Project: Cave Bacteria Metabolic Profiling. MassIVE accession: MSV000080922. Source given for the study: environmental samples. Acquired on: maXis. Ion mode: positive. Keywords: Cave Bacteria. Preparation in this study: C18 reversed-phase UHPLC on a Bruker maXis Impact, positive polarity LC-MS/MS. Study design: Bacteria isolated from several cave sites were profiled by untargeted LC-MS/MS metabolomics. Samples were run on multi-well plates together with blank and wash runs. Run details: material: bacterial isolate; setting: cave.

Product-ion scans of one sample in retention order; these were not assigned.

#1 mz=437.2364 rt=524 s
119.9697(8)
125.9761(7)
130.0853(7)
142.0038(13)
142.9963(7)
150.1749(15)
158.9889(12)
170.9944(8)
172.0529(7)
179.1063(7)
184.8882(12)
228.0737(7)
313.1688(7)
333.1719(8)
349.1833(8)
372.2226(7)
435.7056(7)
437.2358(100)

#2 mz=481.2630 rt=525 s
168.1512(6)
172.0981(7)
184.8881(8)
197.1308(6)
240.0826(7)
242.8483(7)
244.0753(7)
261.1588(7)
302.1342(8)
319.6783(7)
342.2257(7)
343.2242(13)
347.8047(6)
364.3035(7)
421.0309(9)
479.2367(7)
479.3026(14)
481.2629(100)

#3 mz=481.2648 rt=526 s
158.0863(6)
159.1152(4)
171.0689(4)
172.0996(4)
184.9151(4)
185.8894(5)
186.1112(4)
193.1077(5)
198.0419(4)
302.1138(4)
338.1565(4)
351.1905(7)
359.2263(4)
366.8846(5)
405.8229(4)
434.3379(6)
466.3115(4)
481.2642(100)

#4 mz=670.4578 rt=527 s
130.0832(4)
158.9723(4)
200.8604(4)
205.1056(4)
254.1122(4)
300.1889(4)
319.2204(4)
322.2428(5)
361.2228(4)
410.7552(5)
421.2520(5)
490.0517(4)
530.3455(4)
563.3769(5)
601.6533(4)
622.0266(6)
667.4026(10)
670.4538(100)

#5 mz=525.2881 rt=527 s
95.0856(7)
99.0900(7)
113.0741(6)
163.1168(7)
164.8095(5)
184.8893(8)
184.9151(6)
190.1277(7)
192.1379(12)
193.1398(8)
237.8918(6)
293.2314(5)
311.2198(5)
337.1630(5)
352.7941(5)
461.1491(5)
466.9384(6)
525.2883(100)

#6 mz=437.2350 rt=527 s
116.0742(6)
118.9639(6)
175.0094(8)
196.9971(6)
205.1597(7)
213.0120(7)
248.9505(6)
252.8801(6)
256.0987(6)
295.3559(7)
332.1847(6)
333.1709(9)
337.3966(8)
389.3041(6)
432.1285(7)
434.3315(6)
435.2595(6)
437.2351(100)

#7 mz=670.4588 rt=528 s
119.0831(3)
164.1137(3)
173.1318(3)
198.9522(3)
239.1107(3)
288.1244(3)
301.2149(4)
313.2008(4)
331.2151(3)
377.2680(3)
389.2553(4)
390.2581(5)
447.2953(7)
456.2493(3)
619.7749(4)
667.4098(8)
668.4118(4)
670.4556(100)

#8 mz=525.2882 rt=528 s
87.0530(11)
162.9063(9)
163.1151(9)
172.0991(13)
181.0513(9)
184.8907(10)
212.1340(12)
239.0984(9)
252.8740(9)
262.1111(9)
331.1749(8)
340.9883(9)
381.1854(8)
459.8314(8)
467.2781(10)
522.3035(8)
522.5969(11)
525.2881(100)

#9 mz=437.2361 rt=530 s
172.0996(5)
173.0245(6)
173.0454(5)
184.8897(8)
187.0485(5)
199.0278(5)
207.9366(6)
221.1980(6)
252.1158(6)
252.8792(9)
313.1587(10)
317.1604(6)
319.2347(5)
394.1749(5)
431.8311(5)
435.2224(5)
435.2994(9)
437.2359(100)

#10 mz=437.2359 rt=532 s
97.9711(6)
119.9676(6)
125.1343(6)
130.9984(6)
141.1082(7)
162.9953(7)
165.0928(7)
183.1487(10)
184.8919(28)
216.8558(7)
246.8598(6)
256.1178(8)
257.0826(7)
345.8245(7)
368.0582(7)
405.0383(7)
435.3007(10)
437.2366(100)

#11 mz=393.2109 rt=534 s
118.9658(10)
149.0213(24)
150.0359(12)
155.0392(11)
158.9630(10)
170.9947(14)
172.0059(10)
173.0084(10)
181.0478(17)
209.0788(10)
211.1647(10)
225.1679(11)
231.1398(10)
313.1679(11)
328.1964(10)
391.2494(12)
391.2772(17)
393.2091(100)

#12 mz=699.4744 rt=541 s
177.1162(5)
187.0750(5)
199.1084(5)
215.1431(9)
242.8434(5)
273.1736(5)
278.8559(5)
297.1373(5)
340.0917(6)
351.2562(5)
389.2505(8)
446.7145(5)
505.3299(8)
562.3549(4)
565.4494(6)
577.2708(5)
695.3487(5)
699.4736(100)

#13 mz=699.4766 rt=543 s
55.9342(3)
83.0890(3)
117.0906(9)
158.9642(3)
191.0270(3)
217.1244(3)
255.9960(3)
289.1700(3)
389.2614(3)
424.2664(3)
446.7019(3)
447.2932(4)
468.2949(3)
505.3250(3)
631.1213(3)
643.4394(4)
696.6387(5)
699.4733(100)

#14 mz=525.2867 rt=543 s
96.9249(6)
119.0914(6)
126.9683(6)
158.9617(5)
172.0994(5)
175.1113(6)
183.1427(6)
184.8881(19)
205.0821(7)
229.1490(5)
252.8783(7)
282.0884(6)
323.1342(6)
436.3934(5)
476.8074(5)
523.0490(6)
523.4151(6)
525.2879(100)

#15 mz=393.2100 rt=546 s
98.9827(9)
109.1063(10)
121.1042(10)
130.0849(11)
134.0994(10)
147.0437(10)
149.0242(18)
172.0995(17)
184.8900(11)
189.0076(17)
191.1149(9)
267.0698(10)
297.1441(10)
309.1461(10)
331.2638(9)
345.2320(9)
391.2056(9)
393.2104(100)

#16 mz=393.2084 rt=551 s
93.0714(16)
123.0831(16)
125.0581(12)
142.0181(11)
158.0795(16)
167.0775(13)
172.0028(12)
184.8865(15)
184.9872(11)
197.1161(11)
206.1908(12)
210.1226(14)
263.1631(11)
332.8138(12)
335.0078(12)
351.1516(11)
377.3412(11)
393.2080(100)

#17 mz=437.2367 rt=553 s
87.0451(6)
133.1085(6)
158.0840(10)
170.0583(6)
171.9768(6)
182.8119(6)
184.8917(17)
197.1301(6)
243.9441(6)
255.0997(6)
298.0699(7)
327.1664(6)
345.2503(6)
346.7885(6)
350.2136(6)
389.3024(7)
392.8836(5)
437.2343(100)

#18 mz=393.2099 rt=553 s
109.0994(7)
114.9798(7)
116.9702(7)
131.0570(9)
135.0997(8)
145.0122(12)
145.1024(7)
147.1111(7)
149.0246(13)
153.0872(7)
158.0781(8)
158.9992(12)
186.0079(7)
186.1082(7)
194.9870(7)
245.9320(8)
315.2290(8)
393.2070(100)

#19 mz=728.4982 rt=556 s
90.9796(4)
120.0020(4)
130.0817(5)
161.0789(4)
175.1508(4)
176.9919(4)
195.0047(16)
215.1401(4)
220.9252(4)
225.1317(5)
226.9547(4)
425.2988(4)
447.2943(6)
487.3253(5)
523.4764(4)
537.4879(5)
708.0861(4)
728.4943(100)

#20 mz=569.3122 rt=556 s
158.9642(9)
163.0756(10)
164.1588(11)
175.0456(14)
184.9738(11)
197.1302(10)
205.0479(11)
226.9517(20)
249.1064(9)
256.0373(9)
316.2676(10)
318.1156(10)
318.1972(10)
357.2422(11)
446.7091(10)
525.2379(9)
567.3046(18)
569.3131(100)

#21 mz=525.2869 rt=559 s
113.0610(6)
126.0650(5)
135.0766(6)
161.0972(5)
184.8912(5)
254.0944(5)
258.9547(5)
268.9386(7)
287.2532(5)
298.3618(5)
312.9904(5)
318.8250(5)
341.0406(8)
479.3603(5)
522.5850(6)
523.2717(10)
523.3279(5)
525.2878(100)

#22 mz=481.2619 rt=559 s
109.0641(4)
110.0045(4)
149.0196(5)
194.0777(4)
225.1816(4)
233.1108(4)
246.1941(4)
249.1691(4)
255.2300(4)
287.1117(4)
292.1726(4)
297.1399(5)
436.4764(4)
471.9281(4)
475.7184(4)
478.3798(7)
479.3270(6)
481.2607(100)

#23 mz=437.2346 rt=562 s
95.0882(6)
107.0864(6)
111.1164(6)
121.0670(5)
131.1709(6)
136.0811(6)
151.0404(5)
151.0795(5)
172.0978(6)
183.1522(6)
184.8899(11)
186.1193(5)
224.1335(5)
290.1646(5)
296.1272(6)
399.2130(5)
435.2142(6)
437.2356(100)

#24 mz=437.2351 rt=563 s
95.0514(5)
109.0288(6)
125.1671(8)
169.0799(5)
172.0977(9)
174.0607(5)
183.1346(5)
184.8896(7)
185.8897(10)
225.1077(6)
236.9995(6)
281.1743(6)
301.2321(6)
334.1789(5)
345.2061(6)
435.2188(9)
435.3164(7)
437.2347(100)

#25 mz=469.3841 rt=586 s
132.9940(7)
162.9993(9)
172.0956(7)
175.0087(7)
182.8925(10)
184.9899(7)
185.8886(11)
187.1456(8)
273.1526(8)
284.8166(13)
285.1311(7)
294.0511(7)
300.6768(7)
332.8320(8)
452.3744(7)
452.4775(12)
466.5282(10)
469.3830(100)

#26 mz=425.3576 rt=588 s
109.0993(12)
123.1206(13)
135.1181(11)
139.1099(22)
163.1349(12)
172.0985(16)
174.0318(11)
184.8924(21)
186.1092(11)
189.0266(11)
209.1412(20)
218.0831(11)
235.1028(11)
252.3008(11)
319.7590(12)
343.2218(11)
358.2044(11)
425.3566(100)

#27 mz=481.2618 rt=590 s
90.9777(7)
135.0859(8)
137.1383(6)
172.0961(12)
185.8941(5)
236.1618(5)
252.0768(8)
254.0992(5)
264.0830(5)
324.1676(5)
343.2241(7)
349.2101(6)
375.3651(6)
419.3931(5)
434.1745(5)
435.3889(5)
479.2442(8)
481.2613(100)

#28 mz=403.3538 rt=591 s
93.0677(12)
101.0622(14)
133.9769(12)
135.1137(12)
143.9745(15)
150.9111(12)
173.0772(16)
177.0515(12)
233.0715(12)
234.1409(13)
243.9567(13)
244.8797(12)
315.1930(13)
344.2320(12)
356.2624(13)
401.2117(14)
401.3309(19)
403.3536(100)

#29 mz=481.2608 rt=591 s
87.0452(6)
110.1067(5)
149.1264(5)
172.0900(5)
174.0350(5)
184.8846(8)
185.8915(5)
188.0660(5)
212.1070(5)
271.7420(6)
343.2211(8)
363.3169(5)
401.3649(8)
425.2292(5)
441.2889(5)
444.3357(5)
479.2401(9)
481.2608(100)

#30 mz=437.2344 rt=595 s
90.9758(7)
109.0974(7)
172.0955(16)
184.8900(10)
185.8915(6)
186.1171(8)
187.1075(8)
203.0716(6)
212.2373(7)
221.2267(6)
249.1441(6)
268.1123(7)
298.2898(7)
391.3488(6)
395.0144(6)
435.2181(9)
435.3003(10)
437.2332(100)

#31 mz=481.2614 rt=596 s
96.0852(5)
113.0822(5)
148.9937(8)
158.9718(5)
161.1395(6)
172.0949(9)
177.0157(10)
180.9302(5)
203.1708(5)
213.0229(6)
254.1040(6)
332.3176(5)
337.2312(6)
343.2222(8)
345.2470(6)
347.7928(5)
425.3276(6)
481.2616(100)

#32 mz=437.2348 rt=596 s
93.0677(5)
101.0563(7)
133.0995(6)
135.1195(7)
137.1011(6)
148.9827(6)
152.1590(6)
163.0020(9)
165.0923(7)
172.0951(8)
173.0812(6)
184.8856(8)
186.1120(11)
268.1146(5)
301.1427(6)
314.0481(5)
419.3797(8)
437.2360(100)

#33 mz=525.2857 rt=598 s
109.1119(9)
158.9636(7)
168.1456(5)
179.1857(5)
190.9026(8)
210.9362(6)
240.0882(7)
253.0278(6)
255.0777(5)
357.1973(7)
358.1484(6)
383.2901(6)
385.2813(6)
387.0861(6)
490.2216(6)
523.2712(10)
523.6049(7)
525.2882(100)

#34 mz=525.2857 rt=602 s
133.1017(10)
146.9088(5)
161.1092(7)
172.0994(6)
190.1051(8)
190.9038(5)
257.0020(6)
259.1703(6)
266.1449(5)
357.2336(7)
387.2151(5)
403.2068(6)
508.5803(5)
522.5966(5)
523.0673(5)
523.2173(8)
523.2877(7)
525.2863(100)

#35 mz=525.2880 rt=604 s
113.0949(9)
131.8913(8)
153.1266(7)
158.0832(9)
184.8881(9)
190.9024(13)
191.8962(15)
209.0207(8)
229.1581(8)
231.0940(7)
249.1222(8)
254.0988(7)
365.2176(7)
415.1203(8)
447.1433(8)
483.3647(8)
523.2781(18)
525.2866(100)

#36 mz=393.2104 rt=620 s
87.0396(11)
97.0757(10)
115.0737(10)
125.0938(8)
147.0124(9)
147.0823(8)
149.0318(8)
158.0798(14)
186.1165(9)
211.1470(9)
305.2060(8)
316.2359(9)
335.1428(10)
345.2765(9)
348.2229(9)
391.2562(11)
391.2874(10)
393.2086(100)

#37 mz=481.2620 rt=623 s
87.9602(7)
90.9816(6)
107.9700(8)
148.9810(8)
158.9644(6)
172.1045(6)
184.9768(8)
186.1194(7)
213.0347(6)
222.1030(7)
253.7590(6)
254.0972(7)
343.2196(9)
380.1019(6)
401.2260(10)
413.2922(6)
437.1875(7)
481.2607(100)

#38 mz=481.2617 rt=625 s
87.0435(11)
107.9698(11)
120.9885(9)
135.1208(22)
147.1138(11)
148.9883(13)
162.9972(9)
172.1024(14)
192.9802(11)
217.0427(12)
312.0772(10)
329.2162(11)
345.2048(13)
359.0560(13)
413.2599(9)
465.2722(9)
479.2398(17)
481.2599(100)

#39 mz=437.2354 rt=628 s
89.0485(9)
102.0640(10)
119.0763(9)
158.9644(7)
162.9962(13)
174.0820(8)
184.8886(25)
203.0669(7)
207.1027(7)
271.0546(8)
301.9161(8)
302.0854(7)
313.1684(8)
355.1790(8)
356.1877(8)
366.1797(8)
435.2199(11)
437.2361(100)

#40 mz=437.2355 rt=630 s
98.1008(14)
101.0575(13)
102.0599(11)
155.1479(10)
172.0957(11)
183.1563(14)
184.8902(17)
186.1141(10)
195.1316(10)
231.0912(13)
268.1283(11)
322.1348(11)
331.7635(10)
367.1496(11)
371.2579(10)
376.1786(12)
435.2278(10)
437.2352(100)

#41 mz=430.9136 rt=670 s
90.9758(100)
99.0402(16)
148.9809(15)
158.0874(18)
158.9623(44)
158.9997(16)
163.0377(15)
172.1022(16)
184.9767(28)
217.0836(17)
226.9499(58)
229.1252(22)
331.2099(15)
341.2514(16)
347.2372(18)
369.1961(27)
428.0955(16)
429.3113(29)

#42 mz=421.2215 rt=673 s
79.0567(17)
120.9871(28)
141.9377(20)
148.9801(100)
161.0486(18)
167.1469(18)
169.0463(17)
201.0851(18)
216.9716(16)
254.1007(44)
255.0998(17)
276.1208(17)
287.1600(22)
357.1558(19)
377.1627(17)
383.2199(16)
419.2736(20)
421.2276(32)

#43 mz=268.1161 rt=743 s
86.0598(13)
87.0421(47)
91.0482(12)
98.9831(12)
101.0601(100)
102.0662(11)
112.0753(22)
112.0912(16)
126.0900(19)
135.0032(22)
153.8684(13)
172.0965(23)
182.0903(12)
186.1125(49)
187.1222(11)
211.1448(11)
226.2493(11)
266.1927(12)
